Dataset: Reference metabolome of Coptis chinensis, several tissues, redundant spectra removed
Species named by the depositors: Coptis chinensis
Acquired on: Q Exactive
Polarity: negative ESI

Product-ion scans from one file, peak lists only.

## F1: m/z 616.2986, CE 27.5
• 61.988:100

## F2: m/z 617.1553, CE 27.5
• 96.960:100

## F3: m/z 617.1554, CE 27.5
• 96.960:100

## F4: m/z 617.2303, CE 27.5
• 191.056:100

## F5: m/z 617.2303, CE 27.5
• 191.056:100

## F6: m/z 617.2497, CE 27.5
• 96.960:100

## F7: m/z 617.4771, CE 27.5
• 297.244:100
• 617.480:70
• 155.108:22
• 279.233:21
• 317.210:13
• 319.226:5

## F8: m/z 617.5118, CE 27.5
• 61.988:100

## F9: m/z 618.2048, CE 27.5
• 61.988:100

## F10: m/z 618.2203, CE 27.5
• 59.014:100
• 582.218:75
• 559.204:63
• 82.987:60

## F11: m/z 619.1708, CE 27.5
• 96.960:100

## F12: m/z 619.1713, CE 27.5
• 96.960:100
